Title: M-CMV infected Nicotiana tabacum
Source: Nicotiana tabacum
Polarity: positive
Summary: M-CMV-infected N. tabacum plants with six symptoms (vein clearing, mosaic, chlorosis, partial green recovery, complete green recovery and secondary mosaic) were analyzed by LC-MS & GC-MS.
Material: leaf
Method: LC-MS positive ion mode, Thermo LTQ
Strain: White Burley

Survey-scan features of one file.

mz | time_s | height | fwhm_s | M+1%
436.3 | 307 | 5.4e4 | 2 | -
331.3 | 307 | 4.3e4 | 4 | -
593.5 | 307 | 4.1e4 | 2 | -
441.4 | 307 | 3.6e4 | 2 | -
506.4 | 307 | 3.1e4 | 2 | -
734.3 | 307 | 2.7e4 | 2 | -
739.5 | 307 | 2.7e4 | 2 | -
254.2 | 307 | 2.6e4 | 2 | -
315.2 | 307 | 2.3e4 | 2 | -
440.6 | 307 | 1.7e4 | 2 | -
945.7 | 307 | 1.6e4 | 2 | -
719.4 | 307 | 1.2e4 | 3 | -
761.5 | 307 | 1.1e4 | 2 | -
551.7 | 307 | 1.0e4 | 2 | -
755.7 | 307 | 9.9e3 | 4 | -
851.4 | 308 | 4.8e4 | 3 | -
415.4 | 308 | 4.6e4 | 2 | 29
850.7 | 308 | 4.0e4 | 2 | -
654.3 | 308 | 3.2e4 | 2 | -
511.5 | 308 | 3.0e4 | 2 | -
881.9 | 308 | 2.0e4 | 5 | -
460.4 | 308 | 1.9e4 | 2 | -
589.5 | 308 | 1.5e4 | 5 | -
724.7 | 308 | 1.4e4 | 2 | -
576.8 | 308 | 1.3e4 | 1 | -
683.4 | 308 | 1.2e4 | 4 | -
837.2 | 308 | 1.2e4 | 7 | -
461.4 | 308 | 1.1e4 | 13 | -
513.5 | 308 | 1.1e4 | 7 | -
746.7 | 308 | 1.1e4 | 2 | -
253.2 | 308 | 2.5e4 | 5 | -
453.5 | 308 | 1.8e4 | 3 | -
446.4 | 308 | 1.8e4 | 2 | -
750.3 | 308 | 1.1e4 | 3 | -
489.5 | 309 | 5.9e4 | 2 | -
239.2 | 309 | 4.2e4 | 2 | -
502.3 | 309 | 4.2e4 | 2 | 36
217.2 | 309 | 4.2e4 | 2 | -
664.3 | 309 | 4.1e4 | 2 | -
760.1 | 309 | 3.9e4 | 2 | -
